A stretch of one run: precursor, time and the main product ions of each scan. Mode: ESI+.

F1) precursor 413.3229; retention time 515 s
95.085	9
100.046	11
111.082	15
122.970	8
132.039	9
135.115	10
142.082	13
153.063	12
155.145	7
159.122	7
161.139	7
170.090	10
172.055	10
199.025	7
201.030	8
214.184	9
245.025	10
247.793	7
250.945	9
264.268	9
283.262	10
297.272	7
311.294	10
327.068	10
327.136	12
372.233	10
406.143	8
413.324	100

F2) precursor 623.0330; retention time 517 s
115.072	29
120.053	31
140.958	25
164.936	27
185.071	26
202.914	28
204.972	26
237.219	27
260.166	45
264.266	41
265.950	26
289.945	25
292.931	24
314.278	28
331.359	40
351.966	27
352.030	26
352.948	26
369.350	26
393.973	24
437.267	24
477.991	50
540.006	77
553.909	32
557.438	25
558.017	40
604.606	24
623.028	100

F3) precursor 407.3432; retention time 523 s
116.017	5
125.001	11
149.022	6
152.107	10
161.119	8
177.116	10
180.007	6
182.042	8
182.096	9
183.027	7
184.073	36
185.071	8
199.025	6
209.108	11
222.217	6
234.292	7
236.014	7
251.162	7
264.265	24
269.871	4
271.261	9
302.774	4
387.172	6
404.474	4
405.294	9
407.343	100

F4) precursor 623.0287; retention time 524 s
96.086	19
105.073	19
125.990	45
165.130	19
230.027	20
238.249	19
241.849	20
262.251	20
264.258	34
264.282	23
265.272	20
351.294	28
352.280	33
353.955	24
371.331	27
372.969	25
392.277	23
393.978	43
395.973	22
400.131	23
413.986	34
451.029	20
455.998	46
519.998	22
540.001	100
558.013	50
620.933	21
623.029	56

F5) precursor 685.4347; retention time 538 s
96.043	10
97.064	12
105.079	13
121.096	9
184.073	29
206.146	9
214.145	14
239.112	11
252.114	12
253.116	10
267.034	13
285.813	9
307.214	9
311.262	9
318.195	10
322.272	10
325.151	11
351.262	10
365.300	9
447.241	12
448.070	10
508.274	10
547.474	17
572.301	11
612.192	9
616.572	11
626.429	10
685.435	100

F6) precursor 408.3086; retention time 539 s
109.102	31
112.998	26
124.997	28
150.120	32
164.102	29
165.016	35
168.977	25
178.117	89
182.078	24
184.073	100
192.131	23
193.857	23
194.114	37
198.084	31
206.144	24
220.168	23
235.096	23
236.159	36
245.832	24
250.177	71
251.127	27
262.248	28
272.171	24
283.260	30
295.154	26
349.202	25
381.284	26
393.278	23

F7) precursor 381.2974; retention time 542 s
100.074	50
114.972	52
131.002	51
132.998	57
140.985	66
143.002	56
152.992	50
153.023	56
153.956	48
165.022	55
173.079	50
179.013	51
182.982	50
183.049	48
185.010	100
187.012	79
187.094	50
188.004	54
189.001	61
212.027	49
213.050	57
221.042	53
223.092	49
227.148	51
256.164	55
284.122	55
287.055	55
379.303	51

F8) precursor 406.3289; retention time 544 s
102.952	67
115.968	58
125.097	80
173.095	67
178.121	71
182.081	74
183.079	61
184.071	62
187.062	61
191.074	36
220.177	72
232.070	51
238.138	42
249.900	54
250.175	100
251.175	51
265.160	67
266.248	46
309.077	82
312.241	39
328.897	39
339.222	37
364.161	57
365.327	57
388.205	55
390.248	68
404.282	54
406.331	79

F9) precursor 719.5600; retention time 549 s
109.100	5
111.117	5
121.061	5
125.000	5
140.114	5
184.073	100
185.075	16
191.184	5
247.239	7
265.257	5
280.266	10
314.292	5
324.140	5
347.279	5
381.194	7
381.298	7
452.275	5
551.333	6
575.500	25
576.509	10
577.517	44
578.526	23
578.606	5
579.073	5
587.369	5
608.393	5
664.467	6
715.601	7

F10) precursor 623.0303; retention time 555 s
49.067	20
105.001	18
115.088	21
170.180	21
173.129	18
211.062	20
213.094	18
237.112	24
264.271	20
311.073	18
344.991	21
351.960	25
352.291	19
354.943	22
369.318	31
373.959	19
393.971	52
402.302	23
415.973	29
475.997	19
477.994	37
536.381	19
540.006	60
541.001	29
553.892	24
558.016	64
621.377	25
623.035	100

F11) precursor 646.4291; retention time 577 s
87.047	11
117.092	10
184.204	12
205.126	13
234.147	29
263.147	15
264.267	52
280.154	38
281.164	14
282.277	15
298.167	10
305.134	13
337.262	10
349.346	10
417.225	11
471.740	12
532.286	17
534.315	11
535.293	14
535.309	12
584.385	12
586.404	23
587.407	19
605.364	12
643.469	10
643.531	20
644.420	25
646.430	100

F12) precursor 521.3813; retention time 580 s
109.100	15
140.072	9
147.115	13
151.148	12
162.916	10
187.100	14
188.118	10
205.049	10
209.114	10
250.255	9
252.029	10
260.170	9
261.180	10
264.089	10
311.298	10
343.998	13
367.338	10
381.323	9
419.156	9
482.243	11
488.351	13
488.382	12
490.313	11
490.361	10
497.416	13
519.278	11
519.386	12
521.381	100

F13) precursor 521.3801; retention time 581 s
95.082	11
102.066	14
114.089	9
123.080	8
147.118	7
173.134	7
180.103	10
209.108	8
233.237	9
242.152	9
247.024	9
265.131	8
267.115	8
268.169	9
298.352	7
300.278	7
311.295	9
330.962	7
353.266	7
369.312	7
381.327	8
384.275	9
385.351	8
400.406	8
410.245	9
426.309	7
453.109	7
521.379	100

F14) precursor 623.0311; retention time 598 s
82.067	23
146.024	36
187.217	22
211.088	39
252.269	34
264.267	100
265.271	38
282.278	27
288.198	23
295.335	22
333.947	28
338.150	21
351.005	21
352.278	21
355.320	21
393.967	27
413.973	24
415.972	26
416.972	22
446.418	22
455.990	20
461.349	21
477.997	42
540.006	85
619.413	36
620.376	26
621.393	22
623.029	56

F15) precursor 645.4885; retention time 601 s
105.111	13
110.095	12
116.860	12
117.090	22
152.112	13
158.133	13
177.100	13
195.107	16
244.170	13
262.248	13
263.125	15
264.269	88
265.269	14
281.146	19
282.280	25
320.201	13
341.231	12
364.142	14
364.221	13
385.343	16
400.656	13
412.274	12
429.297	12
478.308	13
625.418	12
643.365	15
643.463	19
645.490	100

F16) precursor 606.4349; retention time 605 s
47.922	8
76.997	9
97.102	8
151.108	9
190.138	9
193.069	9
196.063	9
208.043	9
211.099	15
222.119	9
235.129	10
258.144	31
259.138	9
264.270	19
276.160	11
282.271	9
304.156	16
313.268	11
322.160	100
323.163	14
324.173	18
334.246	9
354.912	9
391.156	8
434.288	15
546.429	12
589.486	10
606.434	18

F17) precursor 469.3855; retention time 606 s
84.080	3
105.044	3
108.087	3
139.079	2
164.102	3
183.159	3
185.001	4
196.111	3
227.232	3
239.235	3
243.838	3
249.150	2
327.290	2
344.249	2
382.885	3
386.984	4
394.307	2
411.318	3
429.273	2
436.394	2
454.446	2
464.378	2
465.106	2
466.372	2
466.422	3
467.364	2
467.416	3
469.385	100

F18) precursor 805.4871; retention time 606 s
117.090	17
153.094	11
164.115	10
175.135	23
184.072	29
186.125	12
195.154	10
203.180	10
219.099	21
267.124	10
323.187	15
415.178	100
416.181	28
471.237	59
472.241	17
527.298	40
528.301	20
529.377	11
545.372	11
564.233	13
568.190	11
581.348	10
582.243	10
620.295	10
675.354	14
676.368	12
751.531	10
803.676	10

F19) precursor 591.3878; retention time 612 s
137.058	18
211.056	23
211.090	23
211.851	17
213.072	17
229.073	19
236.246	18
236.916	17
253.128	17
262.257	17
264.275	37
267.125	22
272.870	16
275.118	16
287.149	20
309.337	31
310.310	100
327.336	24
328.343	16
338.373	21
354.197	17
356.374	20
367.138	28
479.266	23
552.357	23
588.397	19
589.558	17
591.385	99

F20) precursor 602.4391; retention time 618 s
107.073	8
115.075	6
125.022	8
133.080	6
161.060	6
179.069	7
205.007	7
218.205	7
225.081	13
226.092	6
249.106	7
289.110	6
295.154	8
314.182	8
316.163	7
332.175	6
362.184	7
376.128	7
376.177	9
378.192	9
424.292	7
473.298	13
488.297	11
490.314	26
491.324	8
547.436	6
600.424	36
602.440	100

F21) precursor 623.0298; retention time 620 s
101.988	21
115.073	23
116.073	22
123.995	21
190.078	20
253.274	19
264.119	20
264.266	100
264.295	26
265.281	21
268.273	22
269.930	18
282.277	41
284.304	19
373.054	20
399.133	26
455.209	21
477.991	27
508.508	19
511.272	25
540.005	95
558.013	27
567.319	21
568.333	26
573.358	31
620.582	23
621.453	23
623.027	78

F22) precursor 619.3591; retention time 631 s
147.101	16
174.058	16
177.130	26
200.075	14
208.044	47
245.131	12
264.270	45
268.987	13
282.284	22
325.212	15
340.354	12
362.351	13
380.326	14
412.322	20
424.964	12
430.931	18
477.983	17
482.309	14
501.530	13
507.282	13
540.008	30
541.005	18
559.527	28
560.621	18
616.580	17
617.444	14
617.505	25
619.364	100

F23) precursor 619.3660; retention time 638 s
109.098	18
133.103	21
173.079	24
174.050	19
208.043	22
237.139	21
264.268	48
290.115	19
307.751	20
333.949	22
342.246	22
351.952	26
362.305	44
381.310	19
387.004	21
393.972	22
450.995	18
476.016	18
476.997	24
495.990	21
540.001	36
550.990	20
559.508	23
577.124	20
594.405	27
603.415	21
605.497	18
619.363	100

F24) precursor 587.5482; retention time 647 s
117.092	12
161.122	13
186.125	13
189.085	11
221.116	14
233.177	13
282.179	12
283.260	14
294.977	10
316.224	10
329.287	11
342.213	15
381.339	10
386.402	13
419.393	10
424.383	10
442.124	15
447.347	11
485.383	12
521.691	11
532.264	10
538.543	11
572.440	13
584.433	16
584.534	10
584.580	10
585.613	10
587.549	100

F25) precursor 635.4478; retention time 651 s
87.045	14
95.100	11
116.068	13
157.125	12
177.127	12
250.249	13
252.270	21
256.164	11
258.105	13
259.980	11
264.267	82
265.272	43
266.271	11
268.303	11
283.235	11
307.074	11
342.319	12
379.268	11
409.180	12
521.310	23
522.318	11
523.320	22
573.400	11
618.612	11
619.547	12
631.589	12
633.426	33
635.449	100

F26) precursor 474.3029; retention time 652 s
80.949	17
107.075	10
111.115	9
120.049	17
135.117	10
143.112	11
146.064	8
163.024	18
190.032	60
191.036	16
194.042	9
206.149	9
208.034	8
210.058	100
211.065	29
212.057	12
220.097	9
242.279	10
251.045	11
300.923	9
302.207	11
311.030	8
429.252	9
432.959	8
471.327	11
472.346	17
472.419	9
474.306	73

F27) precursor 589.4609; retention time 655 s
148.118	12
157.125	11
162.992	10
181.171	14
190.089	11
228.225	10
243.282	11
262.257	12
264.270	15
286.271	10
303.272	11
310.307	12
364.172	9
388.362	12
389.267	13
404.485	13
414.266	9
460.321	12
479.296	10
507.369	13
513.211	9
531.424	16
546.426	9
551.003	10
563.358	9
565.407	13
586.502	11
587.545	100

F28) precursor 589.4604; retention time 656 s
173.047	11
175.146	12
210.078	10
264.273	9
279.201	9
311.286	10
314.197	9
321.241	8
352.795	14
371.240	10
445.062	13
460.441	10
473.422	12
480.411	10
488.083	9
493.407	13
499.471	10
527.500	10
532.469	12
535.400	9
574.562	9
586.450	12
586.522	12
586.608	10
587.259	10
587.341	10
587.548	100
587.617	11

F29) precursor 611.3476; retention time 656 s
80.947	12
89.058	12
99.086	14
117.071	14
121.907	11
125.024	12
137.065	11
151.108	11
177.053	14
179.032	11
179.069	15
193.085	13
255.230	12
263.197	13
284.286	12
296.159	11
310.313	18
313.092	11
313.180	74
314.180	12
333.237	16
372.961	11
425.874	12
443.315	12
553.391	100
554.389	36
565.559	11
609.339	43

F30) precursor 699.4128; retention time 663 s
80.946	11
87.046	14
115.083	11
121.040	13
123.117	10
130.938	9
173.155	8
184.074	23
205.106	9
213.044	8
264.266	12
276.121	11
286.178	20
290.985	8
312.290	10
374.253	8
459.222	12
516.337	9
531.039	8
549.293	8
560.470	8
563.494	14
577.516	9
618.479	10
645.013	9
696.623	9
697.505	8
699.414	100

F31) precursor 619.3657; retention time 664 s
121.101	22
126.008	20
170.962	21
184.083	26
190.896	26
204.969	24
261.171	23
264.273	52
267.944	21
282.271	21
303.238	23
313.178	24
350.942	22
387.035	25
409.341	21
413.988	23
437.234	25
475.984	32
478.000	21
479.066	28
491.281	22
494.008	23
507.446	32
540.016	36
561.515	21
578.998	25
615.595	24
619.360	100

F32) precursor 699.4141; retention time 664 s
87.043	6
106.071	6
115.070	5
120.968	5
121.105	8
145.104	7
173.150	5
184.073	9
203.144	5
260.157	6
286.178	7
287.180	6
311.290	6
354.339	5
385.238	5
418.266	5
419.242	5
473.258	6
520.506	6
560.381	6
563.458	6
591.390	5
643.460	6
643.518	5
662.426	6
675.438	5
679.334	5
699.415	100

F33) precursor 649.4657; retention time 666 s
98.096	11
119.052	10
119.080	9
121.067	10
125.129	10
139.145	9
164.106	10
175.217	14
184.070	9
188.113	9
190.125	9
213.077	23
225.152	10
238.148	12
239.928	10
264.270	71
265.272	35
280.290	10
283.282	16
341.317	9
370.081	9
481.306	9
535.327	10
588.544	11
629.598	9
647.448	45
647.665	10
649.464	100

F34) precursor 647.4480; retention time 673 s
100.078	14
139.076	13
153.126	15
189.074	13
206.129	13
211.059	46
212.076	13
213.076	20
252.267	20
262.254	18
263.296	20
264.269	90
265.270	60
282.281	46
304.155	13
305.161	14
311.297	14
337.225	18
351.236	15
475.299	19
511.335	13
535.322	19
536.325	34
587.437	18
588.427	16
588.547	14
628.616	14
647.443	100

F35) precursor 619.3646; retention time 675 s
212.896	20
233.173	20
262.254	24
264.275	68
264.309	19
265.268	18
280.864	25
282.280	23
283.272	18
287.941	18
310.336	19
338.340	23
367.168	21
415.967	23
424.251	23
425.357	19
431.252	29
540.007	22
541.021	38
561.392	24
562.405	22
563.150	20
565.313	22
604.166	20
616.511	21
617.386	24
617.426	23
619.364	100

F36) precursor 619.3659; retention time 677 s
81.045	20
252.272	14
262.258	26
264.268	24
269.241	17
280.268	15
282.188	23
282.279	16
283.281	16
288.927	14
290.826	14
311.942	17
322.343	14
349.974	17
350.350	15
353.962	15
372.965	19
374.021	15
375.187	14
413.983	19
455.983	28
475.985	16
518.489	15
558.016	20
559.503	14
579.250	17
617.459	16
619.363	100

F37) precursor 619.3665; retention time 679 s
87.047	21
226.972	21
238.961	19
256.161	20
264.265	63
265.272	41
269.953	25
280.275	21
281.271	19
283.279	25
289.944	31
290.931	23
357.358	31
365.384	19
493.238	24
494.017	29
501.459	18
550.314	20
561.411	20
561.506	20
565.380	23
573.315	21
582.351	25
604.617	18
616.483	27
616.576	35
617.470	18
619.367	100

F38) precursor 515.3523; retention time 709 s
83.084	12
153.052	12
163.113	11
165.102	15
165.158	9
175.148	12
177.090	10
201.864	12
215.786	8
257.268	15
260.162	10
269.006	10
318.929	11
329.166	11
331.142	14
360.204	13
363.783	14
369.223	12
419.070	10
453.463	8
459.294	12
467.256	10
469.314	15
474.455	10
512.508	11
513.377	8
513.526	15
515.354	100

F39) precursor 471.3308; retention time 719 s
99.043	21
125.089	12
148.935	17
154.053	14
205.004	15
208.896	14
210.050	16
212.248	16
219.049	15
342.217	8
368.343	11
386.973	7
426.802	8
427.264	23
427.300	20
428.290	11
430.890	11
468.789	13
469.336	10
469.383	12
469.452	13
471.330	100

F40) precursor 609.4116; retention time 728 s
87.041	16
158.971	12
163.146	16
208.886	11
215.018	12
281.087	14
282.268	13
283.257	11
291.191	12
294.098	12
308.304	14
309.331	15
310.307	14
324.301	13
329.335	9
331.206	14
332.800	14
382.273	11
389.250	12
414.358	10
424.278	9
482.324	9
575.289	12
605.122	14
607.302	14
607.467	14
607.609	12
609.409	100

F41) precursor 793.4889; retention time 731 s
99.080	9
184.075	23
198.974	12
216.929	17
248.857	15
260.162	9
267.996	10
407.276	9
412.996	9
415.322	12
538.512	9
550.508	8
550.909	14
560.510	22
592.549	8
606.571	9
648.601	11
667.524	8
674.625	9
725.562	10
731.969	8
734.466	28
756.557	8
771.010	9
780.206	10
790.575	17
791.564	8
793.489	100

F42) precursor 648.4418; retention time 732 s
87.043	15
139.069	14
164.115	14
168.824	12
186.127	12
211.116	14
215.146	16
264.269	100
265.280	14
282.275	15
283.280	13
299.053	13
313.285	12
348.993	14
358.195	13
376.119	13
377.257	12
389.278	12
398.986	13
496.825	18
549.487	13
581.443	12
614.475	12
630.621	15
631.605	12
631.647	14
632.617	13
645.423	15

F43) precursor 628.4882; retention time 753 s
99.082	11
116.092	12
174.957	9
227.961	7
228.923	7
242.289	9
254.998	7
266.275	9
292.038	6
297.279	8
297.986	8
352.292	6
373.039	10
379.176	8
391.208	7
405.010	7
485.313	7
492.971	7
557.613	8
559.516	7
560.419	7
560.503	100
560.984	6
561.506	56
562.506	11
564.596	9
564.634	7
626.624	7

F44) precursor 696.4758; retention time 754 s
88.048	14
200.121	12
203.124	16
204.174	12
226.954	20
233.186	11
282.276	11
293.259	13
343.277	15
418.266	11
430.280	11
440.320	11
443.362	11
480.926	12
514.538	11
522.309	10
560.501	100
560.581	11
560.852	12
561.505	23
562.523	14
656.011	12
656.974	11
692.465	10
693.464	11
693.542	10
694.516	11
694.639	11

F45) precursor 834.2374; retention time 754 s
139.063	16
167.056	15
184.070	20
204.176	13
216.924	14
223.080	14
226.955	32
239.093	14
243.094	12
243.289	13
246.147	14
281.049	12
295.797	14
299.061	21
339.032	12
355.069	100
356.074	27
358.070	14
359.027	24
359.057	23
362.014	17
376.098	14
418.999	13
429.085	23
479.027	16
503.118	19
567.344	13
792.098	13

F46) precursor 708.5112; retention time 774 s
382.928	4
439.205	4
439.256	6
441.196	4
457.035	4
495.267	49
495.328	4
496.268	18
497.273	4
498.259	4
527.125	4
551.330	68
552.333	32
552.420	4
553.333	9
607.390	100
608.394	40
609.396	13
609.463	4
663.451	83
664.455	31
665.451	8
685.414	4
688.475	4
704.964	4
705.458	4
706.439	6
708.508	6

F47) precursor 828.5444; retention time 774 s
97.123	10
108.073	9
124.085	11
158.125	9
164.080	8
165.117	18
166.097	100
167.102	10
168.135	17
264.267	8
355.062	9
370.256	10
516.148	9
533.094	8
537.389	8
551.316	11
607.371	9
630.595	9
630.630	8
645.518	9
663.464	8
664.965	8
685.418	13
749.168	10
758.556	9
762.497	9
763.500	12
793.395	8

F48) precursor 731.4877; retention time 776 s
87.042	2
101.097	2
109.098	3
121.105	3
145.106	3
190.083	3
203.140	2
205.108	3
242.282	4
469.308	2
495.502	2
589.517	3
636.217	2
675.592	2
685.252	2
685.440	17
686.439	77
686.560	3
686.660	2
686.887	2
686.948	2
687.440	100
688.445	18
689.441	4
689.515	3
705.490	3
727.958	2
728.471	2

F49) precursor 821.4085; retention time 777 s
115.060	12
156.137	13
158.097	8
158.151	12
158.198	12
163.127	16
216.927	11
229.139	12
264.264	16
429.340	9
436.969	8
437.197	8
452.348	9
494.212	9
537.402	18
560.522	13
647.182	11
663.454	8
680.548	9
685.145	9
685.430	100
686.436	27
687.446	27
703.488	9
760.480	9
817.786	11
818.642	10
819.649	16

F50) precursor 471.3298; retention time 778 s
129.014	10
158.043	14
204.052	9
217.085	10
236.907	10
310.989	10
314.149	7
339.164	7
393.271	7
425.326	6
427.287	14
469.312	9
469.375	7
469.491	8
471.332	100

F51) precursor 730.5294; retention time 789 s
95.086	5
125.137	5
131.038	5
163.146	5
184.073	7
203.126	5
226.955	5
235.132	4
468.188	5
478.886	4
489.414	5
492.762	4
505.690	5
564.528	4
570.831	5
585.481	7
586.483	6
589.519	6
661.620	5
673.567	6
685.350	4
685.432	75
685.529	4
686.437	100
687.439	42
688.436	10
690.231	5
726.512	5

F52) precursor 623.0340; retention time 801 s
125.988	24
165.087	20
208.970	21
245.941	22
246.955	24
269.932	19
288.939	22
302.826	32
305.926	22
336.956	24
337.975	24
373.980	19
393.985	22
398.924	20
407.799	26
415.973	21
422.709	19
455.986	50
475.985	19
477.989	47
505.831	21
540.011	100
541.004	46
542.007	19
547.301	20
558.015	20
620.270	20
623.031	66

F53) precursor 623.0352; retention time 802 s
50.971	15
115.087	14
155.083	14
188.012	20
201.210	15
226.915	18
233.967	16
242.920	16
249.938	15
254.947	20
291.980	19
327.025	15
331.950	14
349.968	15
351.993	17
352.023	15
352.938	14
369.786	14
394.790	15
443.730	22
475.992	20
477.986	21
478.070	15
478.985	19
540.005	100
558.026	32
621.417	19
623.030	86

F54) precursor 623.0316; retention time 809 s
105.042	15
136.071	16
162.001	16
165.941	16
204.970	18
214.920	15
265.260	15
289.940	21
349.967	20
370.948	17
392.832	16
395.964	18
397.701	16
405.269	16
413.982	17
415.967	16
444.446	18
455.997	35
456.982	17
475.995	19
476.991	17
477.991	42
482.723	16
511.749	17
540.004	99
541.001	19
558.013	20
623.031	100

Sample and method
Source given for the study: Homo sapiens
Instrument: maXis
Preparation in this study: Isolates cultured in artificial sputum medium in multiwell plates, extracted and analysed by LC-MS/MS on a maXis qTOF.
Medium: artificial sputum medium
Material: culture
Study: CF Strains ASM Media
Keywords: Cystic Fibrosis, isolates, pathogen
MassIVE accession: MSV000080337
